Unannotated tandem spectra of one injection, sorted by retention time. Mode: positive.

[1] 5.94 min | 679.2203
172.094	3
305.223	2
336.109	3
337.102	100
337.225	2
338.105	24
339.108	6
343.162	2
349.191	2
365.132	76
366.138	14
451.322	3
635.966	3
675.417	3

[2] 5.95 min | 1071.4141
105.070	44
193.102	33
212.147	37
232.118	39
329.223	100
389.240	38
531.275	55
643.398	34
700.449	36
712.334	34
771.371	53
1011.439	40
1067.515	45
1068.516	49

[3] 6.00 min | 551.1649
105.032	27
106.037	4
149.058	100
150.062	9
151.057	3
163.074	3
193.084	36
194.087	5
221.138	2
286.226	2
341.101	11
342.097	3
385.125	2
529.507	2

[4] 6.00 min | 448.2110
105.032	30
133.084	8
144.032	5
149.058	37
150.060	5
163.074	100
164.076	10
177.106	5
251.134	5
295.072	5
386.736	5
405.164	5
431.227	5
446.148	5

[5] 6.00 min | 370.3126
106.084	47
121.096	31
227.052	26
251.239	30
279.232	29
295.021	31
305.167	27
309.279	100
340.883	29
353.261	35
355.326	27
356.073	34
368.259	36
368.339	40

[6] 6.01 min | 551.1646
105.032	23
115.960	8
149.057	100
150.058	11
163.076	7
193.085	48
194.087	12
261.102	7
338.113	7
342.096	7
365.135	6
385.124	8
526.994	5
533.314	6

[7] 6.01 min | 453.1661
115.071	32
133.097	21
166.081	21
177.091	100
188.098	23
199.124	21
232.131	22
314.169	21
321.235	50
326.200	21
369.802	21
377.188	62
386.735	22
422.208	22

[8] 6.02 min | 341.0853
105.032	33
141.126	3
149.059	4
163.074	100
164.076	5
181.052	3
183.134	3
239.236	3
261.098	3
289.143	3
308.297	3
323.183	3
324.260	3
339.104	11

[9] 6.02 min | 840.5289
125.095	36
167.102	37
225.022	36
233.189	100
277.214	73
337.101	77
365.132	48
406.209	42
422.236	37
439.327	39
469.102	37
686.316	39
787.511	42
823.549	58

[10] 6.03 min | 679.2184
127.010	3
251.105	3
315.121	3
335.222	4
337.102	44
337.209	8
338.106	7
339.107	4
351.185	3
363.740	3
365.132	100
366.135	29
367.147	4
676.308	4

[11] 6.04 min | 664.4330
103.054	17
119.087	9
122.065	12
147.078	11
191.154	10
233.188	13
265.159	13
321.226	10
365.132	100
366.138	22
367.131	10
535.307	12
647.436	21
648.433	11

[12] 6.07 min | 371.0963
105.032	100
106.036	12
163.074	83
164.076	14
164.995	4
167.002	5
235.000	5
293.036	5
309.090	6
310.094	9
311.047	7
313.056	5
369.109	5
369.262	5

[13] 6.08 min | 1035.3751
105.033	19
163.074	24
369.135	13
387.150	29
405.158	21
423.169	10
571.238	41
572.243	13
589.248	21
693.275	100
693.342	10
694.277	66
695.278	23
711.288	12

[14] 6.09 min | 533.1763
105.032	15
163.073	14
301.108	2
341.068	2
362.126	100
363.128	10
364.124	2
381.099	8
382.103	2
399.111	11
400.111	2
503.137	15
504.138	4
521.146	3

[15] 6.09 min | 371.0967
105.032	67
106.035	13
163.073	100
164.077	11
191.012	8
209.030	6
235.006	6
253.012	8
310.096	12
336.146	6
353.264	8
354.280	10
368.143	8
369.119	9

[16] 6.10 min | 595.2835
105.032	17
111.043	6
177.089	100
178.093	10
201.110	11
273.168	40
274.169	7
377.193	44
378.197	10
401.215	44
402.219	10
473.273	13
577.297	13
578.304	7

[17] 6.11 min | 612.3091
105.033	18
177.089	100
178.093	13
201.110	15
273.166	59
274.174	12
317.128	12
377.192	37
378.195	11
401.212	44
473.272	17
577.300	15
595.308	35
596.308	11

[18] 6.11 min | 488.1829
105.032	34
163.075	31
177.089	15
239.969	14
257.066	21
275.077	24
281.098	10
312.258	15
317.132	100
318.132	29
338.043	29
385.114	12
445.122	10
457.170	26

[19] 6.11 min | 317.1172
105.033	27
106.035	16
149.057	100
150.062	17
150.136	9
151.063	8
179.184	7
219.012	8
233.131	7
257.066	8
297.041	7
314.208	8
315.252	9

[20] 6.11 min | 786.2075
105.032	18
163.074	23
179.002	13
197.011	23
229.130	13
340.065	29
341.068	14
399.112	12
444.094	100
445.098	22
446.098	18
462.102	82
463.109	46
485.126	13

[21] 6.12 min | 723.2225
93.867	2
183.080	2
301.100	2
365.123	2
381.107	100
382.110	26
383.108	15
384.108	3
404.160	2
417.080	2
549.301	2
665.476	2
705.426	2
721.448	2

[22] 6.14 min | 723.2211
149.059	3
215.075	3
227.127	5
362.119	4
365.133	7
376.191	3
381.108	100
382.110	31
383.109	16
397.224	4
553.283	3
705.422	3
719.922	3
721.373	4

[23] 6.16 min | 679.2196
319.188	1
337.102	26
338.104	9
339.107	2
365.134	100
366.136	19
367.140	2

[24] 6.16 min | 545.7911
105.069	100
125.093	13
133.088	13
225.121	17
226.134	16
337.100	22
483.298	14
507.351	14
510.004	13
527.320	15
535.322	26
537.297	19
543.339	86
543.842	90

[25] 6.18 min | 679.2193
123.041	2
145.100	2
155.068	3
166.932	2
269.133	3
329.176	3
337.102	71
337.204	2
338.104	12
365.133	100
366.135	35
367.134	6
507.273	3
677.368	10

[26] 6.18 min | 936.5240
105.068	100
131.083	30
225.125	78
226.126	25
265.155	28
319.190	34
355.212	50
475.293	25
635.455	27
636.460	30
919.542	68
920.549	36
921.552	25
932.660	25

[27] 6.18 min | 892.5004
105.069	100
106.069	29
133.087	18
147.079	50
149.091	16
225.125	34
234.098	16
436.162	16
447.255	16
583.733	20
771.451	19
875.512	67
877.530	21
889.539	27

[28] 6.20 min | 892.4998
105.068	100
121.098	14
177.111	14
196.125	15
199.093	22
225.124	25
251.162	14
399.170	18
434.266	15
631.291	15
809.436	20
837.540	28
875.514	47
876.513	26

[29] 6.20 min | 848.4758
105.067	100
131.081	20
133.084	31
147.078	46
169.100	19
177.109	31
225.124	49
269.148	22
401.231	19
727.420	23
831.486	68
832.486	31
833.519	20
846.526	20

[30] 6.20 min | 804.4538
97.060	19
105.069	100
121.060	40
123.115	19
133.086	31
147.082	23
225.121	27
263.078	19
317.221	19
463.372	20
507.288	24
787.463	69
788.474	23
789.477	28

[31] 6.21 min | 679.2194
119.083	2
189.177	2
214.958	2
243.123	2
337.102	38
337.208	4
338.105	9
365.133	100
366.138	21
367.143	3
606.797	2
637.541	2
676.372	2
677.390	4

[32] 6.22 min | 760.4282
105.067	100
115.054	18
131.085	21
147.078	23
177.112	24
221.138	24
225.127	37
365.132	18
374.224	16
417.245	20
609.381	21
639.372	20
743.435	43
744.436	39

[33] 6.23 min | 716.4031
105.068	35
133.085	40
177.111	52
225.128	27
309.185	21
365.127	34
372.165	25
373.214	24
490.294	26
595.339	28
596.357	19
699.405	100
700.410	75
701.407	22

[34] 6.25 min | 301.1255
123.106	76
151.115	57
163.071	50
165.130	55
177.089	100
178.081	55
227.915	52
240.243	74
245.076	71
259.184	60
261.108	50
263.236	88
265.141	57
269.058	50

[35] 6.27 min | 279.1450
93.029	2
112.085	1
121.026	12
122.029	2
137.130	1
149.021	100
150.026	12
151.026	1
161.131	2
167.033	2
181.122	2
205.083	5
206.089	1
245.227	1

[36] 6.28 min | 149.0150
105.032	40
105.059	11
106.036	11
112.048	11
121.027	100

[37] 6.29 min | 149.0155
92.088	10
105.030	77
106.034	10
111.048	15
120.975	12
121.028	100
122.031	34
124.975	12

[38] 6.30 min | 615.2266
107.084	7
111.044	5
167.099	4
191.177	4
193.109	5
301.140	5
337.102	100
337.226	5
338.106	28
339.112	4
407.292	7
577.396	9
595.393	10
613.399	8

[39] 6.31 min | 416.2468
151.096	39
191.113	10
227.127	9
231.132	9
235.090	9
236.098	9
257.243	9
295.014	10
319.282	100
320.284	29
321.285	10
374.235	9
388.703	8
414.388	10

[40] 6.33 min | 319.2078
152.067	38
178.166	34
255.049	34
263.081	25
267.206	46
284.138	38
288.076	39
297.067	41
305.240	38
317.207	100
317.696	38

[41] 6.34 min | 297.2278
109.099	29
123.115	25
125.095	14
127.110	25
137.132	19
153.125	14
155.139	20
169.120	100
170.121	22
251.236	17
261.220	18
277.211	16
279.229	94
280.233	31

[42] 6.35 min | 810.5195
101.047	57
107.082	53
111.117	51
157.105	60
173.092	53
183.112	83
245.111	53
247.207	100
377.253	55
473.756	57
533.761	53
729.400	68
793.524	57
794.517	53

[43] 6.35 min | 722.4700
118.075	37
184.074	47
247.202	30
307.969	27
353.208	23
365.137	100
366.138	27
379.149	86
380.148	31
680.241	26
705.478	72
706.475	36
719.405	26
719.463	40

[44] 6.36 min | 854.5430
107.082	51
135.079	45
137.093	42
160.125	42
177.112	84
212.117	42
247.203	67
279.189	47
294.144	44
365.132	69
443.898	45
493.147	49
837.557	100
838.568	49

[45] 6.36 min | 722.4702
177.091	11
221.132	11
247.204	18
309.197	11
323.185	11
365.134	58
366.141	17
379.150	100
380.153	14
577.303	11
641.346	14
705.474	22
706.476	13
719.308	12

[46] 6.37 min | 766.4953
149.129	39
159.122	37
163.069	32
168.116	38
247.201	100
291.232	32
297.164	37
335.257	35
423.197	31
685.370	32
749.502	96
750.508	79
751.495	33
763.412	38

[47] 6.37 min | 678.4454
133.082	7
177.104	7
247.203	5
325.228	4
337.102	69
338.103	8
339.108	7
365.133	100
366.136	16
379.151	4
380.155	4
661.448	15
662.451	6
668.378	4

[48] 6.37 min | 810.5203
107.048	21
115.050	20
121.063	30
177.125	34
214.140	20
225.082	20
247.203	100
265.159	37
481.213	22
487.238	25
551.304	30
729.401	32
793.526	74
794.530	24

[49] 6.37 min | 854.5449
121.065	29
133.084	47
175.098	33
245.158	28
247.200	100
279.226	33
329.212	29
355.222	29
487.228	86
565.221	32
837.559	53
838.562	41
843.063	29
851.513	49

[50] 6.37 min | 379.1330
119.087	38
159.117	36
164.137	42
195.117	58
198.026	35
199.206	38
217.097	39
243.102	38
276.142	35
319.022	30
337.109	33
354.203	32
363.305	100
364.289	33

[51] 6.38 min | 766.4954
110.068	13
121.062	19
175.094	16
177.113	15
247.201	38
291.229	17
331.171	13
379.282	14
386.289	19
397.240	29
685.377	22
749.505	100
750.506	30
751.502	28

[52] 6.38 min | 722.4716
133.086	16
177.087	26
177.110	24
191.145	14
247.205	15
309.187	15
365.133	71
377.195	17
379.150	100
380.146	22
401.217	19
705.476	94
706.480	38
719.481	14

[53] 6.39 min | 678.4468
133.084	8
159.115	6
175.096	8
177.108	7
247.205	11
291.230	11
335.257	11
337.102	53
349.181	6
365.133	100
366.135	16
380.147	6
661.450	36
662.458	11

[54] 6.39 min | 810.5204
118.076	36
121.070	23
191.093	24
221.137	33
222.112	25
247.213	34
335.257	28
407.300	23
420.237	23
441.267	36
667.396	29
793.529	100
794.543	43
800.402	23

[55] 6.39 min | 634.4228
118.074	15
121.063	17
132.091	16
133.085	21
177.108	31
221.132	13
247.202	15
291.226	27
337.103	94
339.166	13
491.288	20
617.426	100
618.428	47
619.426	33

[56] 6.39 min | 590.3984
121.065	22
133.085	13
150.102	10
177.110	20
247.200	11
265.167	10
291.224	22
292.236	10
335.248	12
386.292	10
447.255	18
573.397	100
573.475	14
574.399	47

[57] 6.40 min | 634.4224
117.066	12
121.066	26
133.085	12
185.095	11
221.139	12
247.206	32
265.162	17
291.227	11
337.103	100
338.106	23
492.292	12
553.308	14
617.423	95
618.427	48

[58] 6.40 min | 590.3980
121.064	16
133.084	20
135.077	8
177.110	12
247.204	12
291.228	28
291.351	7
292.230	11
335.262	9
379.155	9
447.258	29
573.397	100
574.402	29
575.399	11

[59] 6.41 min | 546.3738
121.062	10
133.083	12
177.109	21
209.113	10
247.203	16
265.162	23
291.229	14
315.173	9
335.255	13
337.102	18
403.228	47
529.372	100
530.373	37
531.385	16

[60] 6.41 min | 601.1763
105.031	69
133.086	72
149.061	54
163.076	33
193.088	48
212.155	37
233.078	72
261.108	46
337.109	35
365.138	100
366.140	89
367.226	31
422.363	51
584.418	41

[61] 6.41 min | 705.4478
105.034	7
133.085	17
163.072	7
177.109	6
188.115	4
309.193	10
319.225	5
343.163	6
365.135	100
366.136	15
371.206	5
547.839	5
702.538	13
703.531	8

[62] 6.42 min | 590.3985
121.063	10
133.085	10
177.111	9
221.138	17
247.202	17
291.229	20
309.186	6
335.256	12
447.260	14
448.259	8
485.347	6
573.396	100
574.400	32
575.400	7

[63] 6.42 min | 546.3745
133.083	13
147.080	6
211.130	6
221.139	7
247.205	8
291.230	11
335.255	11
337.102	6
403.229	28
404.231	10
486.350	7
529.371	100
530.375	34
531.376	11

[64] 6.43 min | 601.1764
149.054	20
221.129	21
227.160	22
230.193	22
255.138	20
337.160	19
365.137	100
366.135	39
422.361	40
423.363	41
443.236	19
449.255	22
583.440	25
598.384	30

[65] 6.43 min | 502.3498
121.063	13
133.086	13
177.111	16
209.117	12
221.136	10
247.200	10
271.154	10
291.230	33
359.204	70
360.207	21
472.293	13
485.344	100
486.346	33
487.344	27

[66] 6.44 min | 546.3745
121.064	4
133.084	16
177.112	9
221.138	5
265.164	6
291.230	15
335.252	9
337.103	5
403.231	28
404.234	7
485.343	4
529.371	100
530.377	32
531.379	8

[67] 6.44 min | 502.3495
121.060	15
132.091	6
133.084	13
177.111	15
209.113	10
247.207	6
253.139	7
291.231	14
335.257	12
359.203	75
360.209	14
485.345	100
486.350	34
487.353	11

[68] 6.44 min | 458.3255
121.062	9
133.085	12
165.088	18
177.110	8
209.114	13
219.126	7
247.203	9
291.227	9
315.178	100
316.180	15
325.687	7
335.257	9
441.318	70
442.323	28

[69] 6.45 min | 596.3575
105.031	89
133.082	67
142.058	75
149.059	49
163.073	100
164.075	39
177.111	48
215.084	40
243.115	57
369.130	39
399.136	46
509.271	79
523.281	38
589.373	46

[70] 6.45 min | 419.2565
105.031	39
133.087	28
163.073	100
164.077	31
178.995	19
232.125	19
271.080	18
274.171	19
277.110	17
324.715	21
401.228	24
417.188	43
417.255	18
417.291	26

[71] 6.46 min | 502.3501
121.064	6
133.085	15
165.089	8
177.109	9
209.115	4
291.230	12
335.257	8
359.204	51
360.206	9
407.334	21
424.361	7
485.345	100
486.348	26
487.352	6

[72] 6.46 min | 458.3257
121.062	9
133.085	21
165.089	12
177.109	14
209.112	11
227.125	6
291.229	15
315.178	100
316.182	20
335.255	7
397.300	5
441.320	72
442.323	19
456.192	6

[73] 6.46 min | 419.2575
105.032	45
133.084	9
149.011	10
155.097	11
162.047	13
163.074	100
164.076	33
183.064	12
196.014	9
260.148	11
284.185	12
298.721	11
401.217	12
417.188	22

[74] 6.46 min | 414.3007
105.032	6
121.064	11
133.084	7
149.088	5
163.074	5
165.089	7
177.088	5
177.109	5
247.201	5
271.153	100
272.157	9
291.230	5
397.290	27
398.293	8

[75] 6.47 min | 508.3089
113.049	4
131.071	6
133.084	6
232.134	6
407.331	9
408.335	12
409.338	8
421.221	5
424.369	8
425.367	5
426.367	4
429.317	100
430.321	19
431.315	5

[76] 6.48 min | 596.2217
105.032	52
149.058	64
150.062	8
163.074	100
164.076	14
193.083	42
194.087	6
221.114	20
222.114	6
341.099	37
342.106	11
369.130	10
399.140	9
553.349	4

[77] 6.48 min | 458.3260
91.055	7
93.065	7
121.065	7
133.084	12
147.079	5
177.108	5
209.117	5
227.133	7
291.230	11
315.179	100
316.182	16
335.252	6
441.318	64
442.323	21

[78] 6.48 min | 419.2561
91.057	20
105.032	32
133.077	16
142.998	16
163.073	100
172.115	21
221.116	17
273.163	18
353.339	18
356.159	23
365.247	19
387.344	19
401.221	19
417.296	17

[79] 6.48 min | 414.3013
121.065	7
133.083	7
163.076	11
165.089	15
177.114	12
209.114	11
227.128	10
271.153	100
272.155	27
291.230	20
371.205	9
395.095	7
397.295	25
398.293	20

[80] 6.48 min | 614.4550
133.083	44
177.093	24
224.155	24
319.218	43
319.676	24
320.227	24
407.294	29
523.208	24
595.443	70
597.455	59
598.456	70
599.457	31
612.386	31
612.469	100

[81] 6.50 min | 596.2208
105.032	60
149.058	78
150.060	11
163.073	100
164.079	13
193.085	30
194.086	6
211.093	4
221.115	26
341.100	43
342.104	10
369.132	10
399.143	16
415.242	7

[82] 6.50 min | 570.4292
133.083	25
177.112	21
189.040	35
221.135	24
243.145	24
261.174	22
291.233	20
315.283	22
353.218	30
371.225	35
551.408	27
552.419	21
553.429	100
554.430	26

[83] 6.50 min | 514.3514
133.084	39
177.111	24
227.122	33
414.752	25
497.345	31
505.865	100
506.364	53
506.868	24
508.339	54
508.842	44
511.856	20
512.314	29
512.345	42
512.822	33

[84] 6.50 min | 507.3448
117.089	20
133.082	52
221.138	32
342.761	20
377.322	23
414.759	22
417.241	28
442.185	20
498.857	100
499.351	41
499.860	22
501.326	40
501.841	37
505.304	33

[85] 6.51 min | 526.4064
133.086	29
177.107	16
199.122	11
221.141	16
245.136	18
265.163	14
283.167	11
327.198	25
328.206	12
507.387	18
508.368	20
509.401	100
510.406	22
524.414	17

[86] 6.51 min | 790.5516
107.087	24
117.089	32
129.969	23
209.154	29
221.141	23
222.139	25
288.140	27
309.185	31
476.951	23
760.339	24
771.425	23
773.567	100
787.494	36
788.564	64

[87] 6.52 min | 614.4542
133.085	18
177.110	20
221.136	18
271.257	26
315.287	20
327.199	16
415.256	26
416.250	17
509.399	16
595.429	27
597.455	100
598.461	32
599.463	19
612.469	62

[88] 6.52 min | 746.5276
99.116	10
117.089	9
133.082	15
149.023	9
171.096	17
337.109	12
397.239	10
483.365	100
484.369	23
485.385	16
729.536	35
730.544	15
731.573	9
744.543	16

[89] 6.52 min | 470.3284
102.063	11
133.089	10
271.263	11
373.203	17
373.700	11
451.361	11
461.835	100
462.336	45
462.835	18
464.312	50
464.809	19
468.296	15
468.387	10
468.807	17

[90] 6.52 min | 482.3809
129.057	9
133.086	34
177.109	14
212.143	10
221.139	14
283.173	16
303.142	9
347.177	9
419.235	12
463.358	22
465.374	100
466.377	40
467.383	13
476.955	9

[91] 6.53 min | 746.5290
133.085	65
177.110	38
193.171	29
265.158	29
271.257	27
337.101	25
483.366	69
485.370	44
578.949	25
729.536	100
730.537	51
731.532	34
743.443	30
744.542	31

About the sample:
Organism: Homo sapiens
MS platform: maXis
Study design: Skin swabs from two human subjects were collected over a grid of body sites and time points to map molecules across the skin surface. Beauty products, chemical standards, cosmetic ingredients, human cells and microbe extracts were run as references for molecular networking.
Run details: material: skin swab
Dataset: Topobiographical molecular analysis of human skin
